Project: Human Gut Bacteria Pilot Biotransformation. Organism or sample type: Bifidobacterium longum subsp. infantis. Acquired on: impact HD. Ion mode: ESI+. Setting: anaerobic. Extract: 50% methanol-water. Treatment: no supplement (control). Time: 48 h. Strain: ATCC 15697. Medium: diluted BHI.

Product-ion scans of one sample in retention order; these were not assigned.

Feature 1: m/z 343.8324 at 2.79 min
1. 70.0113;0.33
2. 84.0318;0.24
3. 102.0103;0.10
4. 110.0279;0.86
5. 120.0380;0.12
6. 129.0623;0.29
7. 130.0473;0.14
8. 147.0768;0.17
9. 163.0415;0.12
10. 217.1066;0.20
11. 229.1310;1.00
12. 230.1324;0.15
13. 240.1053;0.11
14. 244.1424;0.38
15. 266.1401;0.19
16. 288.1340;0.14
17. 323.1540;0.23
18. 341.1666;0.17

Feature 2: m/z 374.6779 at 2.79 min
1. 70.0112;0.15
2. 84.0309;0.08
3. 86.0476;0.07
4. 102.0097;0.08
5. 129.0632;0.11
6. 130.0473;0.06
7. 147.0770;0.26
8. 167.0492;0.67
9. 168.0526;0.08
10. 185.0619;0.34
11. 197.1009;0.06
12. 217.1083;0.26
13. 226.1308;0.08
14. 233.0725;0.15
15. 243.1102;0.08
16. 244.1434;1.00
17. 245.1079;0.09
18. 245.1457;0.14

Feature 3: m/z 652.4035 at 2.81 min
1. 70.0122;0.04
2. 147.0405;0.10
3. 169.1013;0.18
4. 185.1352;0.07
5. 197.1016;0.10
6. 213.1338;0.12
7. 227.0788;0.03
8. 244.1072;1.00
9. 245.1101;0.11
10. 310.1973;0.13
11. 311.2002;0.02
12. 337.0916;0.06
13. 409.2727;0.04
14. 440.2438;0.13
15. 441.2433;0.03

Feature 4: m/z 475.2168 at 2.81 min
1. 70.0114;0.16
2. 83.9940;0.03
3. 86.0475;0.04
4. 104.0087;0.04
5. 120.0393;0.03
6. 126.0127;0.02
7. 129.0634;0.07
8. 149.0263;0.02
9. 153.0309;0.07
10. 155.0466;0.04
11. 171.0446;0.35
12. 172.0476;0.04
13. 183.1197;0.07
14. 219.0553;0.17
15. 229.1308;1.00
16. 230.1337;0.13
17. 231.1358;0.02
18. 247.0520;0.02

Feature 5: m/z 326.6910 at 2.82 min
1. 70.0114;0.37
2. 72.0281;0.12
3. 84.0312;0.11
4. 86.0471;0.17
5. 110.0268;0.11
6. 115.0435;0.07
7. 130.0102;0.29
8. 147.0390;0.33
9. 169.1015;0.45
10. 185.1349;0.49
11. 197.1010;0.16
12. 198.0984;0.06
13. 211.1179;0.08
14. 213.1344;0.27
15. 227.0800;0.38
16. 244.1073;1.00
17. 245.1108;0.09
18. 310.1965;0.11

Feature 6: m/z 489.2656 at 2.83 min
1. 70.0111;0.39
2. 86.0474;0.17
3. 116.0290;0.43
4. 126.0142;0.13
5. 136.0375;0.83
6. 137.0412;0.11
7. 183.1194;0.78
8. 211.1180;0.99
9. 212.1207;0.12
10. 229.1312;0.13
11. 233.1051;1.00
12. 234.1076;0.22
13. 261.1036;0.70
14. 279.1159;0.61
15. 374.1965;0.19
16. 376.1761;0.38
17. 377.1777;0.12
18. 489.2644;0.18

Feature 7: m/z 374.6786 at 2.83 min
1. 70.0116;0.16
2. 86.0478;0.18
3. 110.0272;0.17
4. 120.0389;0.18
5. 129.0635;0.38
6. 147.0785;0.33
7. 149.0243;0.14
8. 167.0486;0.65
9. 185.0639;0.40
10. 215.1127;0.21
11. 217.1085;0.34
12. 226.1304;0.17
13. 233.0721;0.18
14. 243.1116;0.35
15. 244.1440;1.00
16. 245.1446;0.14
17. 252.9465;0.13
18. 292.9708;0.18

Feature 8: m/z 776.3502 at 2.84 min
1. 70.0103;0.04
2. 136.0386;0.21
3. 171.0448;0.04
4. 197.0995;0.07
5. 203.0756;1.00
6. 204.0781;0.09
7. 225.0983;0.09
8. 340.1367;0.58
9. 341.1411;0.08
10. 366.1561;0.10
11. 367.1549;0.03
12. 383.1799;0.25
13. 384.1874;0.04
14. 411.1798;0.59
15. 412.1794;0.12
16. 546.2529;0.06
17. 574.2475;0.08
18. 575.2526;0.03

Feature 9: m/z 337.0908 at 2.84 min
1. 83.9944;0.13
2. 84.0316;0.13
3. 86.0474;0.14
4. 98.9296;0.17
5. 101.9056;0.40
6. 110.0271;1.00
7. 116.9433;0.12
8. 120.0388;0.20
9. 129.0658;0.18
10. 130.0466;0.16
11. 147.0773;0.24
12. 179.9358;0.39
13. 197.9455;0.54
14. 215.9601;0.59
15. 244.1413;0.21
16. 274.9549;0.13
17. 292.9681;0.25
18. 337.0891;0.37

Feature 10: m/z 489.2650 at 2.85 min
1. 70.0108;0.38
2. 86.0474;0.25
3. 98.0131;0.13
4. 110.0282;0.26
5. 116.0285;0.26
6. 120.0385;0.14
7. 136.0376;1.00
8. 137.0401;0.10
9. 171.0473;0.15
10. 183.1192;0.54
11. 211.1195;0.66
12. 229.1298;0.86
13. 233.1039;0.71
14. 261.1020;0.51
15. 279.1209;0.23
16. 374.1956;0.15
17. 376.1749;0.24
18. 489.2677;0.11

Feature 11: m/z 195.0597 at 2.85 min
1. 68.9100;0.03
2. 70.9027;0.03
3. 72.8843;0.06
4. 83.0110;0.12
5. 90.8995;0.12
6. 108.9932;0.04
7. 110.0268;0.18
8. 111.9409;0.04
9. 123.0033;0.18
10. 130.9229;0.04
11. 132.9206;0.28
12. 138.0282;1.00
13. 139.0302;0.07
14. 148.9366;0.04
15. 150.9329;0.52
16. 155.9402;0.06
17. 173.9517;0.06
18. 195.0587;0.25

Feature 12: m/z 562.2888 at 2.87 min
1. 70.0115;0.05
2. 86.0474;0.03
3. 104.0079;0.12
4. 130.0442;0.04
5. 157.0629;0.03
6. 175.0763;0.14
7. 183.1184;0.03
8. 185.0626;0.21
9. 203.0753;0.11
10. 229.1310;1.00
11. 230.1341;0.13
12. 316.1156;0.03
13. 360.1854;0.07

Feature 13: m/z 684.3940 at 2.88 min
1. 86.0473;0.06
2. 133.0228;0.03
3. 185.1352;0.06
4. 213.0603;0.05
5. 213.1338;0.03
6. 215.1136;0.16
7. 230.0899;1.00
8. 231.0922;0.11
9. 243.1118;0.81
10. 244.1144;0.10
11. 329.1675;0.09
12. 356.2053;0.51
13. 357.2088;0.10
14. 427.2818;0.04
15. 428.2880;0.03
16. 455.2786;0.10
17. 681.3281;0.03
18. 684.3902;0.03

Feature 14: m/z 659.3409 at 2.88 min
1. 70.0113;0.06
2. 169.0639;0.03
3. 171.0809;0.05
4. 217.1075;0.21
5. 218.1112;0.04
6. 245.0916;1.00
7. 246.0949;0.12
8. 247.0987;0.02
9. 268.1461;0.12
10. 273.1407;0.02
11. 316.1504;0.03
12. 387.2260;0.05
13. 392.1718;0.08
14. 415.2215;0.04
15. 489.2290;0.18
16. 490.2321;0.07
17. 560.2673;0.03
18. 659.3424;0.02

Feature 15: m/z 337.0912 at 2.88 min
1. 70.0105;0.15
2. 84.0326;0.25
3. 101.9052;0.31
4. 110.0273;1.00
5. 120.0400;0.30
6. 129.0623;0.42
7. 130.0467;0.19
8. 147.0760;0.23
9. 167.0835;0.11
10. 179.9317;0.27
11. 184.0784;0.12
12. 197.9466;0.45
13. 215.9607;0.29
14. 244.1440;0.51
15. 256.9438;0.11
16. 266.1448;0.13
17. 292.9666;0.35
18. 337.0901;0.35

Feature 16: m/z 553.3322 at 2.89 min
1. 86.0481;0.19
2. 110.0270;0.13
3. 120.0397;0.21
4. 129.0617;0.13
5. 136.0362;0.12
6. 155.0497;0.16
7. 183.1199;0.12
8. 211.1189;0.26
9. 212.0762;0.56
10. 226.0942;0.18
11. 229.1299;1.00
12. 230.1324;0.17
13. 245.0982;0.11
14. 309.1292;0.22
15. 325.1743;0.28
16. 343.1813;0.13
17. 440.2407;0.13
18. 553.3356;0.36

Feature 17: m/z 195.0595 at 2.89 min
1. 70.9041;0.05
2. 72.8852;0.04
3. 83.0093;0.09
4. 90.8991;0.12
5. 108.9986;0.05
6. 110.0284;0.18
7. 116.9453;0.05
8. 123.0018;0.14
9. 132.9199;0.27
10. 138.0289;1.00
11. 139.0328;0.05
12. 142.9176;0.05
13. 148.9384;0.04
14. 150.9335;0.30
15. 154.0389;0.04
16. 155.9397;0.05
17. 168.9486;0.04
18. 195.0596;0.36

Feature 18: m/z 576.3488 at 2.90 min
1. 70.0108;0.05
2. 110.0280;0.44
3. 116.0281;0.15
4. 138.0298;0.06
5. 178.1029;0.18
6. 183.1194;0.61
7. 184.1247;0.08
8. 211.1186;0.68
9. 212.1225;0.08
10. 223.1303;1.00
11. 224.1349;0.14
12. 229.1316;0.12
13. 251.1291;0.83
14. 252.1315;0.11
15. 326.1931;0.41
16. 327.1970;0.07
17. 461.2812;0.13
18. 576.3506;0.19

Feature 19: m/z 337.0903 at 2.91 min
1. 70.0116;0.22
2. 83.9941;0.11
3. 84.0312;0.39
4. 98.9299;0.11
5. 101.9049;0.24
6. 110.0284;1.00
7. 120.0408;0.11
8. 129.0647;0.22
9. 130.0467;0.16
10. 147.0748;0.16
11. 179.9333;0.23
12. 197.9464;0.54
13. 215.9603;0.51
14. 217.1095;0.09
15. 244.1418;0.31
16. 248.1291;0.15
17. 292.9678;0.21
18. 337.0898;0.17

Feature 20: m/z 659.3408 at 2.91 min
1. 70.0106;0.08
2. 86.0455;0.03
3. 143.0816;0.03
4. 171.0789;0.05
5. 217.1084;0.24
6. 229.1303;0.04
7. 245.0915;1.00
8. 246.0952;0.18
9. 268.1473;0.10
10. 316.1518;0.04
11. 387.2289;0.04
12. 392.1721;0.07
13. 415.2244;0.03
14. 489.2303;0.22
15. 490.2270;0.06
16. 560.2687;0.03
17. 657.3411;0.05
18. 659.3487;0.04

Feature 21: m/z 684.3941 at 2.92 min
1. 86.0473;0.14
2. 155.0508;0.06
3. 213.0592;0.07
4. 215.1139;0.21
5. 217.0918;0.09
6. 226.1324;0.08
7. 230.0896;1.00
8. 231.0920;0.12
9. 243.1118;0.94
10. 244.1095;0.13
11. 254.1330;0.08
12. 302.1546;0.08
13. 329.1676;0.06
14. 356.2054;0.48
15. 357.2083;0.09
16. 427.2845;0.08
17. 455.2808;0.15
18. 681.3212;0.06

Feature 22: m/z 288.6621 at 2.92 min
1. 70.0112;0.19
2. 86.0470;0.08
3. 92.9982;0.02
4. 110.0275;1.00
5. 111.0314;0.05
6. 116.0284;0.34
7. 138.0286;0.05
8. 155.0592;0.03
9. 178.1033;0.39
10. 179.1060;0.05
11. 183.1186;0.03
12. 206.1024;0.06
13. 223.1304;0.71
14. 224.1337;0.09
15. 233.1160;0.03
16. 234.1011;0.03
17. 251.1290;0.41
18. 252.1308;0.05

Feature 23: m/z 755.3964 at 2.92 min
1. 167.0490;0.07
2. 184.0776;0.17
3. 203.0404;0.12
4. 212.0771;0.73
5. 213.0800;0.11
6. 226.0945;0.08
7. 229.1303;1.00
8. 230.1332;0.17
9. 244.1057;0.14
10. 316.1356;0.13
11. 343.1859;0.10
12. 413.1932;0.08
13. 423.2180;0.10
14. 440.2448;0.80
15. 441.2477;0.15
16. 472.2347;0.09
17. 527.2428;0.15
18. 755.3919;0.09

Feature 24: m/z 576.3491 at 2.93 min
1. 110.0279;0.38
2. 116.0284;0.16
3. 138.0280;0.07
4. 178.1031;0.18
5. 183.1189;0.61
6. 184.1219;0.07
7. 206.1012;0.06
8. 211.1179;0.68
9. 212.1208;0.09
10. 223.1308;1.00
11. 224.1335;0.13
12. 229.1308;0.10
13. 251.1289;0.72
14. 252.1323;0.12
15. 326.1933;0.35
16. 327.1966;0.07
17. 461.2814;0.13
18. 576.3491;0.15

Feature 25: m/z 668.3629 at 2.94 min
1. 70.0118;0.05
2. 167.0489;0.05
3. 184.0785;0.11
4. 195.0478;0.05
5. 201.0960;0.09
6. 212.0769;0.56
7. 213.0799;0.07
8. 229.0978;0.04
9. 229.1307;1.00
10. 230.1338;0.14
11. 264.1133;0.03
12. 309.1321;0.07
13. 326.1573;0.07
14. 343.1844;0.09
15. 344.1866;0.02
16. 423.2182;0.04
17. 440.2434;0.48
18. 441.2456;0.10

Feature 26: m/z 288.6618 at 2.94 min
1. 70.0117;0.11
2. 86.0466;0.10
3. 95.0148;0.03
4. 110.0277;1.00
5. 111.0306;0.07
6. 116.0286;0.38
7. 117.0309;0.02
8. 138.0277;0.07
9. 178.1029;0.33
10. 179.1051;0.05
11. 183.1211;0.04
12. 206.1014;0.05
13. 223.1310;0.71
14. 224.1331;0.08
15. 234.0989;0.03
16. 251.1282;0.32
17. 252.1305;0.03

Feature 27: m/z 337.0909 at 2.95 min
1. 70.0115;0.29
2. 86.0479;0.15
3. 101.9056;0.13
4. 110.0281;1.00
5. 120.0390;0.24
6. 129.0629;0.31
7. 130.0475;0.13
8. 147.0761;0.23
9. 156.0691;0.18
10. 167.0487;0.15
11. 179.9316;0.11
12. 197.9462;0.27
13. 201.0959;0.38
14. 215.9612;0.30
15. 217.1086;0.13
16. 229.1296;0.17
17. 244.1439;0.35
18. 337.0896;0.17

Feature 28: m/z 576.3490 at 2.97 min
1. 110.0276;0.40
2. 116.0280;0.15
3. 138.0280;0.07
4. 178.1030;0.18
5. 183.1192;0.64
6. 184.1225;0.06
7. 206.1014;0.07
8. 211.1184;0.67
9. 212.1195;0.08
10. 223.1310;1.00
11. 224.1336;0.17
12. 229.1308;0.13
13. 251.1286;0.71
14. 252.1326;0.10
15. 326.1933;0.37
16. 327.1968;0.08
17. 461.2816;0.12
18. 576.3508;0.18

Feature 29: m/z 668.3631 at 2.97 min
1. 70.0111;0.06
2. 86.0477;0.04
3. 167.0479;0.06
4. 184.0780;0.12
5. 195.0481;0.05
6. 201.0965;0.12
7. 212.0762;0.61
8. 213.0794;0.06
9. 229.0942;0.06
10. 229.1303;1.00
11. 230.1338;0.11
12. 264.1142;0.03
13. 309.1335;0.08
14. 326.1543;0.07
15. 343.1853;0.10
16. 423.2137;0.07
17. 440.2424;0.46
18. 441.2474;0.12

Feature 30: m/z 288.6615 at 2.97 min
1. 70.0116;0.21
2. 86.0470;0.10
3. 92.9982;0.03
4. 95.0133;0.04
5. 110.0280;1.00
6. 111.0310;0.03
7. 116.0282;0.37
8. 129.0623;0.04
9. 138.0292;0.05
10. 155.0575;0.04
11. 170.9268;0.02
12. 178.1031;0.41
13. 179.1074;0.06
14. 206.1007;0.06
15. 223.1307;0.66
16. 224.1364;0.12
17. 251.1285;0.37
18. 252.1315;0.04

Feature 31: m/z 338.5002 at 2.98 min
1. 70.0111;0.19
2. 84.0315;0.12
3. 110.0277;1.00
4. 120.0414;0.25
5. 129.0627;0.32
6. 130.0466;0.14
7. 147.0767;0.40
8. 155.0563;0.11
9. 179.9323;0.12
10. 197.9469;0.30
11. 215.9598;0.27
12. 217.1075;0.20
13. 226.1013;0.09
14. 226.1309;0.10
15. 240.1107;0.11
16. 244.1440;0.56
17. 245.1048;0.10
18. 266.1410;0.16

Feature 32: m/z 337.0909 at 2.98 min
1. 70.0116;0.32
2. 84.0313;0.17
3. 98.9300;0.11
4. 101.9045;0.12
5. 110.0282;1.00
6. 120.0384;0.14
7. 129.0630;0.32
8. 130.0472;0.25
9. 147.0773;0.22
10. 179.9347;0.23
11. 197.9479;0.26
12. 215.9596;0.26
13. 217.1062;0.13
14. 244.1423;0.30
15. 249.1134;0.11
16. 266.1416;0.15
17. 274.9580;0.08
18. 292.9675;0.16

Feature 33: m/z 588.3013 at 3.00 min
1. 70.0112;0.14
2. 120.0399;0.06
3. 183.0814;0.04
4. 199.0804;0.32
5. 217.1084;0.32
6. 218.1117;0.04
7. 227.0782;0.47
8. 228.0818;0.06
9. 229.0944;0.22
10. 245.1043;0.16
11. 247.1078;0.09
12. 302.1553;0.04
13. 326.1550;0.05
14. 344.1688;1.00
15. 345.1724;0.20
16. 491.2453;0.09
17. 492.2445;0.04
18. 588.3046;0.07

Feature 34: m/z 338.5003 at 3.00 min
1. 70.0113;0.23
2. 84.0313;0.23
3. 110.0272;1.00
4. 120.0396;0.16
5. 129.0624;0.33
6. 130.0466;0.13
7. 147.0775;0.31
8. 179.9351;0.16
9. 197.9453;0.32
10. 215.9589;0.23
11. 217.1082;0.33
12. 226.1063;0.13
13. 226.1298;0.14
14. 244.1426;0.72
15. 248.1277;0.14
16. 266.1400;0.15
17. 292.9671;0.13
18. 313.1761;0.11

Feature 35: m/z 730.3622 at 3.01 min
1. 70.0108;0.08
2. 101.0244;0.06
3. 129.0637;0.06
4. 147.0767;0.12
5. 217.1077;0.31
6. 226.1301;0.18
7. 227.0801;0.07
8. 233.1409;0.06
9. 244.1435;1.00
10. 245.1462;0.12
11. 261.1366;0.06
12. 340.1188;0.23
13. 344.1678;0.18
14. 389.2108;0.06
15. 391.2232;0.06
16. 488.2819;0.17
17. 489.2855;0.05
18. 730.3619;0.88

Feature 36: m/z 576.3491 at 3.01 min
1. 70.0117;0.10
2. 86.0460;0.07
3. 110.0283;0.36
4. 116.0284;0.08
5. 138.0269;0.07
6. 178.1036;0.17
7. 183.1187;0.55
8. 184.1222;0.07
9. 211.1185;0.52
10. 212.1206;0.09
11. 223.1307;1.00
12. 224.1332;0.13
13. 229.1314;0.13
14. 251.1291;0.76
15. 252.1316;0.12
16. 326.1924;0.37
17. 461.2808;0.12
18. 576.3459;0.17

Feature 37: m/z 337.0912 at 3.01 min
1. 70.0121;0.38
2. 84.0313;0.18
3. 101.9050;0.09
4. 110.0274;1.00
5. 111.0301;0.12
6. 120.0387;0.19
7. 129.0624;0.20
8. 130.0471;0.20
9. 147.0765;0.22
10. 155.0582;0.10
11. 168.0824;0.10
12. 179.9330;0.10
13. 197.9457;0.36
14. 215.9595;0.33
15. 217.1064;0.10
16. 244.1439;0.27
17. 266.1449;0.11
18. 313.1729;0.11

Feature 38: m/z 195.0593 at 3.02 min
1. 70.9051;0.05
2. 72.8836;0.10
3. 83.0098;0.09
4. 90.8987;0.05
5. 110.0273;0.25
6. 111.9417;0.07
7. 116.9432;0.04
8. 123.0010;0.12
9. 129.9571;0.03
10. 132.9196;0.30
11. 138.0280;1.00
12. 139.0294;0.09
13. 142.9168;0.07
14. 150.9340;0.44
15. 168.9466;0.04
16. 173.9538;0.05
17. 193.0256;0.04
18. 195.0597;0.27

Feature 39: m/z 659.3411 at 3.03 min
1. 70.0114;0.05
2. 120.0393;0.13
3. 141.0652;0.21
4. 169.0651;0.37
5. 199.0801;0.16
6. 217.1091;0.07
7. 227.0784;0.36
8. 229.0944;0.12
9. 245.1049;0.09
10. 247.1072;0.08
11. 298.1372;0.05
12. 316.1507;0.12
13. 326.1565;0.05
14. 344.1682;1.00
15. 345.1723;0.17
16. 491.2453;0.13
17. 542.2585;0.04
18. 659.3417;0.30

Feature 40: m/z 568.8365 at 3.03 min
1. 70.0118;0.06
2. 129.0619;0.09
3. 133.0223;0.04
4. 141.0649;0.03
5. 186.0948;0.09
6. 213.0619;0.08
7. 214.0925;0.03
8. 226.0953;0.18
9. 230.0897;1.00
10. 231.0938;0.09
11. 243.1130;0.05
12. 284.1062;0.05
13. 339.1893;0.16
14. 340.1922;0.03
15. 397.1995;0.03
16. 468.2404;0.21
17. 469.2437;0.06
18. 566.3677;0.03

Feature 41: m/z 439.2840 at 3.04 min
1. 70.0111;0.21
2. 86.0470;0.20
3. 110.0277;0.11
4. 116.0286;0.16
5. 120.0402;0.02
6. 126.0170;0.03
7. 166.0265;0.02
8. 183.1193;1.00
9. 184.1206;0.13
10. 211.1175;0.79
11. 212.1207;0.11
12. 229.1313;0.23
13. 230.1357;0.02
14. 255.1477;0.02
15. 324.2122;0.12
16. 325.2174;0.04
17. 326.1937;0.11
18. 439.2841;0.07

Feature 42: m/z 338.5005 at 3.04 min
1. 70.0109;0.17
2. 84.0314;0.25
3. 110.0278;1.00
4. 120.0389;0.18
5. 129.0623;0.34
6. 130.0461;0.21
7. 147.0782;0.35
8. 155.0571;0.10
9. 197.9441;0.22
10. 215.9587;0.25
11. 217.1086;0.19
12. 226.1303;0.12
13. 240.1118;0.10
14. 244.1436;0.77
15. 248.1270;0.10
16. 266.1409;0.16
17. 274.1387;0.12
18. 292.9673;0.13

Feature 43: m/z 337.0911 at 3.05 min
1. 70.0111;0.26
2. 84.0306;0.21
3. 86.0470;0.12
4. 98.9296;0.12
5. 101.9057;0.10
6. 110.0277;1.00
7. 120.0392;0.26
8. 129.0624;0.35
9. 147.0770;0.24
10. 155.0586;0.11
11. 179.9338;0.10
12. 197.9473;0.27
13. 215.9599;0.26
14. 217.1086;0.17
15. 244.1428;0.36
16. 266.1401;0.11
17. 292.9671;0.15
18. 337.0927;0.11

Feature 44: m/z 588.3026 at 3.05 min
1. 70.0113;0.13
2. 122.0297;0.15
3. 183.1174;0.42
4. 186.0939;0.12
5. 199.0811;0.35
6. 211.1189;0.54
7. 217.1087;0.18
8. 227.0790;0.41
9. 229.0922;0.18
10. 229.1304;0.24
11. 235.1314;0.28
12. 245.1047;0.14
13. 263.1299;0.79
14. 326.1920;0.22
15. 344.1680;1.00
16. 345.1713;0.19
17. 473.2817;0.22
18. 538.7464;0.13

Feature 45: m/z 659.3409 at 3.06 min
1. 70.0118;0.08
2. 120.0396;0.14
3. 141.0657;0.22
4. 169.0650;0.38
5. 199.0799;0.17
6. 217.1078;0.07
7. 227.0785;0.34
8. 228.0817;0.06
9. 229.0938;0.10
10. 245.1064;0.09
11. 247.1058;0.07
12. 298.1356;0.05
13. 316.1497;0.10
14. 326.1548;0.05
15. 344.1687;1.00
16. 345.1718;0.16
17. 491.2456;0.11
18. 659.3417;0.26

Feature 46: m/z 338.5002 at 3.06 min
1. 70.0114;0.21
2. 84.0309;0.18
3. 110.0279;1.00
4. 120.0393;0.14
5. 129.0619;0.25
6. 130.0471;0.17
7. 147.0767;0.34
8. 155.0584;0.08
9. 179.9346;0.08
10. 197.9459;0.17
11. 215.9585;0.28
12. 217.1080;0.19
13. 226.1024;0.09
14. 226.1318;0.08
15. 244.1442;0.62
16. 266.1443;0.20
17. 274.1348;0.08
18. 313.1709;0.08

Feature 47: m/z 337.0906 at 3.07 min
1. 70.0111;0.21
2. 84.0315;0.19
3. 98.9296;0.10
4. 101.9041;0.08
5. 110.0275;1.00
6. 119.9204;0.09
7. 120.0391;0.15
8. 129.0628;0.22
9. 130.0468;0.10
10. 139.0844;0.09
11. 147.0773;0.20
12. 179.9322;0.15
13. 197.9475;0.22
14. 215.9601;0.27
15. 217.1078;0.09
16. 226.1286;0.08
17. 244.1414;0.28
18. 292.9710;0.09

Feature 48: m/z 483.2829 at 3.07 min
1. 70.0119;0.09
2. 83.9945;0.06
3. 86.0478;0.09
4. 169.1037;0.04
5. 183.1186;0.17
6. 184.1240;0.05
7. 211.1193;0.18
8. 215.1134;1.00
9. 216.1165;0.06
10. 229.1312;0.05
11. 230.0851;0.05
12. 308.1776;0.13
13. 312.1779;0.06
14. 316.1707;0.09
15. 391.2271;0.08
16. 409.2357;0.12
17. 426.2653;0.06
18. 440.2378;0.05

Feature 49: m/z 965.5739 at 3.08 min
1. 211.1180;0.14
2. 215.1138;0.08
3. 308.1791;0.08
4. 421.2715;0.05
5. 522.3237;0.08
6. 537.3077;0.05
7. 638.3509;0.09
8. 650.3907;0.11
9. 651.3920;0.05
10. 733.4277;0.07
11. 734.4254;0.05
12. 751.4375;0.40
13. 752.4410;0.12
14. 755.4305;0.07
15. 852.4910;0.18
16. 853.4858;0.07
17. 947.5668;0.05
18. 965.5748;1.00

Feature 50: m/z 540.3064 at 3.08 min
1. 86.0483;0.14
2. 110.0277;0.09
3. 116.0290;0.25
4. 129.0634;0.20
5. 155.0829;0.11
6. 169.1003;0.10
7. 183.0821;0.14
8. 200.1109;0.80
9. 211.1178;0.19
10. 215.1135;1.00
11. 216.1185;0.16
12. 226.1298;0.09
13. 227.0798;0.10
14. 228.1118;0.14
15. 308.1830;0.12
16. 312.1729;0.09
17. 391.2236;0.09
18. 409.2381;0.10

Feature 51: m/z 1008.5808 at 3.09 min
1. 226.0942;0.08
2. 230.0890;0.15
3. 325.1744;0.09
4. 339.1881;0.12
5. 438.2638;0.13
6. 468.2390;0.20
7. 567.3131;0.36
8. 568.3130;0.10
9. 581.3281;0.13
10. 652.4037;0.10
11. 680.3992;0.67
12. 681.4044;0.26
13. 682.4053;0.07
14. 751.4757;0.09
15. 779.4698;1.00
16. 780.4726;0.37
17. 781.4781;0.09
18. 1008.5810;0.66

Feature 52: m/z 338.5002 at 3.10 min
1. 70.0115;0.16
2. 84.0306;0.14
3. 110.0278;1.00
4. 120.0398;0.19
5. 129.0634;0.33
6. 130.0471;0.27
7. 147.0778;0.22
8. 184.0777;0.17
9. 197.9445;0.27
10. 215.9584;0.23
11. 217.1098;0.17
12. 226.1047;0.14
13. 240.1053;0.16
14. 244.1435;0.97
15. 245.1472;0.10
16. 248.1269;0.11
17. 266.1428;0.22
18. 313.1716;0.11

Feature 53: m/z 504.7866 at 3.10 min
1. 70.0113;0.16
2. 129.0615;0.07
3. 133.0214;0.09
4. 136.0381;0.08
5. 169.1017;0.11
6. 197.0994;0.13
7. 198.0994;0.08
8. 213.0604;0.19
9. 215.1160;0.07
10. 226.0948;0.29
11. 229.1296;0.11
12. 230.0896;1.00
13. 231.0945;0.13
14. 243.1134;0.08
15. 244.1420;0.08
16. 325.1709;0.11
17. 339.1885;0.14
18. 468.2399;0.27

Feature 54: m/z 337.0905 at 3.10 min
1. 70.0108;0.24
2. 84.0316;0.12
3. 98.9293;0.11
4. 101.9045;0.17
5. 110.0285;1.00
6. 120.0394;0.19
7. 129.0628;0.20
8. 130.0472;0.14
9. 147.0766;0.19
10. 179.9342;0.08
11. 197.9481;0.24
12. 215.9594;0.25
13. 217.1064;0.10
14. 244.1429;0.37
15. 266.1416;0.08
16. 274.9550;0.07
17. 292.9683;0.09
18. 337.0881;0.14

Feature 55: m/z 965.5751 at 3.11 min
1. 183.1182;0.05
2. 211.1188;0.11
3. 230.0904;0.05
4. 393.2800;0.05
5. 409.2361;0.06
6. 421.2744;0.07
7. 537.3063;0.06
8. 638.3511;0.07
9. 650.3893;0.11
10. 723.4411;0.05
11. 733.4341;0.09
12. 751.4368;0.44
13. 752.4422;0.17
14. 753.4468;0.06
15. 852.4856;0.17
16. 853.5017;0.05
17. 947.5641;0.06
18. 965.5764;1.00

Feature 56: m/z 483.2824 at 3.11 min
1. 70.0114;0.16
2. 110.0277;0.06
3. 120.0370;0.07
4. 126.0166;0.11
5. 129.0648;0.06
6. 136.0382;0.06
7. 167.0877;0.05
8. 169.1047;0.06
9. 183.1206;0.13
10. 211.1184;0.18
11. 215.1121;1.00
12. 216.1172;0.15
13. 296.1096;0.08
14. 308.1841;0.08
15. 309.1784;0.06
16. 331.1428;0.07
17. 391.2253;0.10
18. 409.2363;0.15

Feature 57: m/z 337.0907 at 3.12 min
1. 70.0114;0.25
2. 84.0313;0.17
3. 98.9308;0.06
4. 101.9055;0.12
5. 110.0275;1.00
6. 120.0390;0.10
7. 129.0626;0.15
8. 130.0467;0.09
9. 147.0764;0.18
10. 197.9465;0.22
11. 215.9598;0.19
12. 217.1105;0.08
13. 226.1058;0.06
14. 244.1427;0.23
15. 248.1284;0.06
16. 266.1426;0.08
17. 292.9676;0.08
18. 337.0894;0.11

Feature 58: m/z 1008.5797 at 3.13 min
1. 226.0940;0.09
2. 230.0902;0.17
3. 325.1752;0.12
4. 329.1706;0.06
5. 339.1893;0.10
6. 438.2657;0.12
7. 468.2369;0.16
8. 567.3112;0.43
9. 568.3226;0.13
10. 581.3297;0.15
11. 652.4087;0.09
12. 680.4025;0.73
13. 681.3978;0.26
14. 751.4789;0.08
15. 779.4702;1.00
16. 780.4714;0.56
17. 781.4733;0.18
18. 1008.5818;0.63

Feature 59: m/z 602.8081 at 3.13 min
1. 70.0110;0.17
2. 102.0110;0.16
3. 104.0072;0.37
4. 116.0288;0.87
5. 120.0386;0.19
6. 155.0480;0.16
7. 164.0483;0.24
8. 201.0794;0.16
9. 211.1177;0.34
10. 217.1074;0.18
11. 226.1311;0.29
12. 227.0780;1.00
13. 245.1012;0.29
14. 277.1493;0.42
15. 300.1772;0.25
16. 326.1529;0.22
17. 376.1576;0.26
18. 441.2282;0.21

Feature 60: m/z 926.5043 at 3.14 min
1. 169.1024;0.15
2. 197.0996;0.18
3. 245.0939;0.10
4. 342.1691;0.09
5. 373.1600;0.10
6. 441.2431;0.10
7. 455.2598;0.18
8. 486.2653;0.11
9. 554.3332;0.26
10. 555.3354;0.12
11. 583.3246;0.29
12. 584.3221;0.09
13. 654.3985;0.09
14. 682.3963;0.93
15. 683.3976;0.38
16. 827.4361;0.27
17. 828.4376;0.13
18. 926.5062;1.00
